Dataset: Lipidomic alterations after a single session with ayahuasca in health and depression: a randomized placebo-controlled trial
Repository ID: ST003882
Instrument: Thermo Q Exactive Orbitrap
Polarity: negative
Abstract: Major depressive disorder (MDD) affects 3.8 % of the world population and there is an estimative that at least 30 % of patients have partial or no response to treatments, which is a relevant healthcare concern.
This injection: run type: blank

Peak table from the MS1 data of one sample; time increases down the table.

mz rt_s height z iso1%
401.2545 768 2.0e5 - -
369.1683 768 1.4e5 - -
274.1381 768 1.3e5 - -
108.9965 769 3.0e5 - -
481.2214 769 2.4e5 - -
452.2139 769 1.7e5 - -
369.1278 770 3.6e5 - -
397.2000 770 2.2e5 - -
204.0265 770 1.3e5 - -
203.0299 770 2.9e5 - -
357.1559 770 2.2e5 - -
369.1915 770 1.8e5 - -
334.9708 770 1.8e5 - -
457.2811 770 1.6e5 - -
420.1876 770 1.6e5 - -
269.1032 770 1.6e5 - -
311.1270 771 3.5e5 - -
295.0955 771 2.8e5 - -
126.9051 771 2.0e5 - -
341.2229 771 1.6e5 - -
396.1464 772 3.6e5 - -
367.1528 772 3.2e5 - -
509.2526 772 2.1e5 - -
427.1741 772 2.0e5 - -
424.1798 772 2.0e5 - -
363.1219 772 1.7e5 - -
287.9947 772 1.7e5 - -
141.0537 772 1.5e5 - -
280.9790 772 1.5e5 - -
293.1164 773 2.2e5 - -
225.9947 773 1.5e5 - -
335.1268 773 3.4e5 - -
286.0033 773 2.5e5 - -
437.1951 773 2.3e5 - -
320.1099 773 1.5e5 - -
383.3166 773 1.5e5 - -
297.1348 773 1.5e5 - -
467.2057 774 3.3e5 - -
260.9465 774 3.2e5 - -
339.1579 774 2.4e5 - -
670.5738 774 2.2e5 - -
517.3010 774 1.8e5 - -
508.2404 774 1.7e5 - -
153.0228 774 1.7e5 - -
236.1055 774 1.5e5 - -
381.1687 775 2.9e5 - -
311.2593 775 2.0e5 - -
286.9694 775 1.9e5 - -
465.1897 775 1.9e5 - -
361.9895 775 1.6e5 - -
335.2361 775 2.2e5 - -
409.1998 775 2.0e5 - -
445.2080 775 1.8e5 - -
309.1112 776 3.7e5 - -
341.1372 776 3.4e5 - -
206.9746 776 3.2e5 - -
253.0850 776 2.6e5 - -
230.9148 776 2.6e5 - -
355.1351 776 2.0e5 - -
323.0907 776 1.8e5 - -
363.1579 776 1.8e5 - -
297.1110 776 1.7e5 - -
311.1502 776 1.6e5 - -
337.1424 777 3.0e5 - -
399.2389 777 1.9e5 - -
313.2748 777 1.7e5 - -
122.0329 777 1.6e5 - -
152.9366 777 1.5e5 - -
561.2890 777 1.4e5 - -
387.2393 777 1.3e5 - -
451.2108 778 3.4e5 - -
173.8857 778 3.4e5 - -
397.1620 778 2.9e5 - -
357.1561 778 1.6e5 - -
413.1949 778 1.3e5 - -
351.1217 778 3.7e5 - -
383.1436 778 3.4e5 - -
197.9303 778 3.2e5 - -
279.1006 778 2.5e5 - -
525.2473 778 1.9e5 - -
369.1687 778 1.6e5 - -
307.0956 779 4.0e5 - -
351.1579 779 2.3e5 - -
395.1477 779 2.0e5 - -
357.1322 779 1.7e5 - -
280.0403 779 1.6e5 - -
150.0019 779 1.6e5 - -
325.1423 780 2.6e5 - -
200.1738 780 1.8e5 - -
453.2265 780 1.7e5 - -
481.2212 780 1.6e5 - -
561.3259 780 1.3e5 - -
395.1839 781 2.6e5 - -
407.1477 781 1.7e5 - -
395.1658 781 1.7e5 - -
391.1532 781 1.7e5 - -
157.9082 781 1.5e5 - -
231.1238 781 2.5e5 - -
131.0714 781 2.3e5 - -
146.8667 781 1.9e5 - -
203.0926 781 1.9e5 - -
229.0716 781 1.7e5 - -
182.9500 782 2.5e5 - -
453.1899 782 1.8e5 - -
469.2213 782 1.8e5 - -
434.2036 782 1.8e5 - -
253.1440 782 1.8e5 - -
149.0608 782 1.8e5 - -
438.1985 782 1.8e5 - -
182.9886 782 1.7e5 - -
173.0042 783 4.2e5 - -
410.1626 783 3.0e5 - -
519.1490 783 3.0e5 - -
367.2617 783 2.3e5 - -
415.1746 783 1.7e5 - -
397.3325 783 1.7e5 - -
439.2106 783 1.7e5 - -
455.2058 783 1.7e5 - -
422.1669 783 1.5e5 - -
259.0825 783 2.8e5 - -
144.8697 783 2.5e5 - -
286.9692 783 2.2e5 - -
425.1950 783 2.1e5 - -
381.2049 783 2.0e5 - -
200.9048 783 1.9e5 - -
508.2398 783 1.7e5 - -
126.0924 783 1.4e5 - -
355.1119 783 1.3e5 - -
484.3126 784 3.7e5 - -
531.2828 784 2.1e5 - -
339.1216 784 1.8e5 - -
222.9521 785 3.9e5 - -
323.0213 785 3.1e5 - -
509.3541 785 2.2e5 - -
494.2244 786 2.5e5 - -
229.0717 786 1.9e5 - -
445.2577 786 1.9e5 - -
552.2663 786 1.5e5 - -
380.0329 786 4.5e5 - -
489.2479 786 3.2e5 - -
511.3308 786 2.4e5 - -
503.2865 786 2.2e5 - -
355.2855 786 2.1e5 - -
275.1140 786 2.1e5 - -
220.9810 786 1.9e5 - -
130.9922 787 3.5e5 - -
593.2772 787 3.2e5 - -
243.0874 787 2.8e5 - -
317.1243 787 2.4e5 - -
478.2297 787 2.4e5 - -
687.5724 787 2.3e5 - -
412.9805 787 2.2e5 - -
592.2810 787 2.1e5 - -
403.2703 787 2.1e5 - -
663.3189 787 2.0e5 - -
287.9944 787 1.8e5 - -
144.1111 787 1.7e5 - -
261.0981 787 1.7e5 - -
367.2856 787 1.6e5 - -
277.9363 788 2.7e5 - -
202.0296 788 2.7e5 - -
297.1347 788 1.9e5 - -
101.0608 788 2.4e5 - -
126.9051 788 1.9e5 - -
359.9393 789 4.1e5 - -
414.9233 789 3.5e5 - -
241.0567 789 2.4e5 - -
461.2396 789 2.0e5 - -
135.0452 789 2.0e5 - -
253.1079 789 1.9e5 - -
247.1186 789 1.9e5 - -
125.0432 790 3.5e5 - -
100.9336 790 3.1e5 - -
197.0820 790 2.4e5 - -
127.0401 790 2.3e5 - -
429.2492 790 1.8e5 - -
159.9756 791 2.4e5 - -
282.9759 791 2.2e5 - -
291.1453 791 1.9e5 - -
140.9128 791 1.8e5 - -
399.2388 791 1.7e5 - -
441.9425 791 3.1e5 - -
340.9341 791 2.8e5 - -
269.1030 791 2.3e5 - -
389.2183 791 2.2e5 - -
373.2233 791 2.0e5 - -
327.2179 791 1.6e5 - -
381.1686 791 1.6e5 - -
116.9286 792 4.3e5 - -
615.3238 792 3.9e5 - -
338.9373 792 3.3e5 - -
365.9561 792 3.2e5 - -
364.9790 792 2.7e5 - -
141.0533 792 2.6e5 - -
416.9205 792 2.5e5 - -
307.9978 792 2.4e5 - -
420.9405 792 2.1e5 - -
125.0972 792 2.0e5 - -
561.2878 792 2.0e5 - -
258.0231 792 1.7e5 - -
403.2340 793 2.4e5 - -
299.1136 793 1.9e5 - -
193.9620 794 3.8e5 - -
388.0297 794 2.2e5 - -
145.0870 794 2.0e5 - -
261.1345 794 1.7e5 - -
494.3412 794 1.6e5 - -
444.9848 794 3.5e5 - -
225.9946 794 3.3e5 - -
489.2705 794 1.9e5 - -
247.1187 794 1.7e5 - -
210.9318 794 1.5e5 - -
287.0447 795 3.8e5 - -
332.9206 795 3.7e5 - -
483.0014 795 3.6e5 - -
225.0381 795 3.1e5 - -
547.9901 795 2.8e5 - -
547.3119 795 2.6e5 - -
194.9887 795 2.5e5 - -
239.0537 796 4.2e5 - -
468.3086 796 4.0e5 - -
187.0613 796 3.3e5 - -
551.0326 796 3.2e5 - -
443.0456 796 2.8e5 - -
334.9177 796 2.5e5 - -
425.0534 796 2.5e5 - -
678.9582 796 2.5e5 - -
196.9515 796 2.3e5 - -
231.1239 796 2.1e5 - -
150.0560 796 1.9e5 - -
937.8964 796 1.7e5 - -
422.9909 796 1.6e5 - -
602.9743 796 4.3e5 - -
390.0009 796 4.1e5 - -
452.2947 796 3.9e5 - -
198.9756 796 3.7e5 - -
274.9716 796 3.1e5 - -
358.9462 796 2.9e5 - -
180.0667 796 2.4e5 - -
255.0489 796 2.1e5 - -
149.0095 796 2.1e5 - -
255.0877 796 2.0e5 - -
519.2404 796 1.8e5 - -
493.3388 797 4.1e5 - -
209.0672 797 3.6e5 - -
354.0139 797 3.3e5 - -
199.0612 797 2.5e5 - -
522.9683 797 2.2e5 - -
413.2191 797 2.2e5 - -
523.3308 797 2.0e5 - -
376.1957 797 1.8e5 - -
169.0507 798 4.0e5 - -
389.0767 798 3.7e5 - -
258.9843 798 3.7e5 - -
183.0331 798 2.9e5 - -
623.9763 798 2.4e5 - -
150.0018 798 2.3e5 - -
378.0586 798 2.2e5 - -
242.0282 798 2.1e5 - -
496.9265 798 2.1e5 - -
479.3228 798 2.1e5 - -
122.0612 798 2.0e5 - -
315.0400 798 2.0e5 - -
457.2459 798 2.0e5 - -
197.9631 798 1.6e5 - -
373.0105 799 4.1e5 - -
900.5945 799 3.2e5 - -
203.0093 799 2.4e5 - -
125.0608 799 2.0e5 - -
437.0267 799 2.0e5 - -
369.9680 799 2.0e5 - -
396.9308 799 2.0e5 - -
336.9521 799 1.8e5 - -
242.2207 799 1.5e5 - -
458.9570 799 1.4e5 - -
318.9953 799 4.4e5 - -
596.9572 799 4.3e5 - -
208.9348 799 3.3e5 - -
303.0398 799 3.3e5 - -
141.0614 799 2.5e5 - -
498.9660 799 2.3e5 - -
417.2497 799 1.8e5 - -
269.0643 799 1.6e5 - -
516.9351 800 2.9e5 - -
146.0540 800 2.4e5 - -
506.9551 800 2.1e5 - -
541.9733 801 4.1e5 - -
342.9492 801 3.9e5 - -
405.2131 801 2.6e5 - -
264.1607 801 2.0e5 - -
500.9393 801 1.4e5 - -
178.9430 801 3.9e5 - -
613.0021 801 3.1e5 - -
866.5915 801 2.9e5 - -
424.9523 801 2.8e5 - -
367.0290 801 2.7e5 - -
510.9666 801 2.6e5 - -
449.0979 801 2.5e5 - -
455.0140 801 2.0e5 - -
144.1111 801 1.7e5 - -
558.9877 802 4.4e5 - -
819.5943 802 4.0e5 - -
129.9758 802 2.9e5 - -
285.9940 802 2.8e5 - -
519.0312 802 2.6e5 - -
433.0191 802 1.7e5 - -
209.0043 803 3.9e5 - -
738.9596 803 3.2e5 - -
224.0233 803 3.0e5 - -
385.0021 803 2.8e5 - -
314.9279 803 2.7e5 - -
434.9806 803 2.4e5 - -
412.9502 803 2.4e5 - -
692.9987 803 2.3e5 - -
260.9462 803 2.2e5 - -
352.9778 803 1.9e5 - -
448.0377 803 1.7e5 - -
313.1296 803 1.6e5 - -
260.9816 803 1.5e5 - -
309.0319 804 4.3e5 - -
141.0116 804 4.1e5 - -
351.0161 804 3.1e5 - -
140.9734 804 2.2e5 - -
172.1424 804 1.8e5 - -
352.9448 804 4.5e5 - -
204.0265 804 3.9e5 - -
416.9735 804 3.9e5 - -
427.0021 804 3.8e5 - -
336.9665 804 3.7e5 - -
213.0770 804 3.1e5 - -
205.9619 804 2.9e5 - -
509.0054 804 2.8e5 - -
832.9123 804 2.6e5 - -
418.9689 804 2.5e5 - -
286.0030 804 2.5e5 - -
206.9805 804 2.5e5 - -
211.1340 804 2.4e5 - -
412.8959 804 1.9e5 - -
569.9502 804 1.7e5 - -
672.9348 805 4.4e5 - -
524.0232 805 4.4e5 - -
688.9887 805 3.7e5 - -
275.1502 805 2.7e5 - -
141.0617 805 2.1e5 - -
407.1848 805 1.8e5 - -
238.9895 806 4.5e5 - -
542.9918 806 4.1e5 - -
237.9929 806 4.1e5 - -
189.0073 806 3.7e5 - -
380.0049 806 2.9e5 - -
650.9505 806 2.9e5 - -
462.9687 806 2.8e5 - -
270.9750 806 2.3e5 - -
785.0073 806 2.3e5 - -
836.9394 806 2.1e5 - -
283.1916 806 1.9e5 - -
518.9659 807 4.1e5 - -
682.9721 807 3.7e5 - -
636.9751 807 3.2e5 - -
590.9394 807 3.1e5 - -
750.9081 807 2.8e5 - -
234.9758 807 2.5e5 - -
510.9183 807 2.4e5 - -
516.9517 807 2.3e5 - -
276.9315 807 2.3e5 - -
217.0756 807 2.1e5 - -
188.9718 807 2.1e5 - -
228.2050 807 1.9e5 - -
912.9200 807 1.8e5 - -
361.9896 807 3.5e5 - -
535.9560 807 3.3e5 - -
434.9480 807 2.8e5 - -
764.9747 807 2.4e5 - -
763.0126 807 2.3e5 - -
617.9588 807 2.2e5 - -
173.0041 807 2.0e5 - -
554.9718 808 4.2e5 - -
732.9450 808 3.8e5 - -
580.9697 808 2.7e5 - -
189.9795 808 2.6e5 - -
502.9885 808 2.4e5 - -
301.0023 808 2.3e5 - -
508.9373 808 2.0e5 - -
227.1653 808 1.8e5 - -
687.0280 808 1.6e5 - -
814.9442 809 3.7e5 - -
536.9744 809 3.6e5 - -
157.0355 809 3.6e5 - -
830.9218 809 3.4e5 - -
345.0346 809 3.3e5 - -
610.9951 809 3.3e5 - -
773.9769 809 3.3e5 - -
256.9459 809 1.9e5 - -
584.9914 809 1.9e5 - -
583.0296 809 1.9e5 - -
137.0274 810 4.2e5 - -
618.9779 810 3.7e5 - -
748.9197 810 3.1e5 - -
525.0189 810 2.9e5 - -
224.0232 810 1.9e5 - -
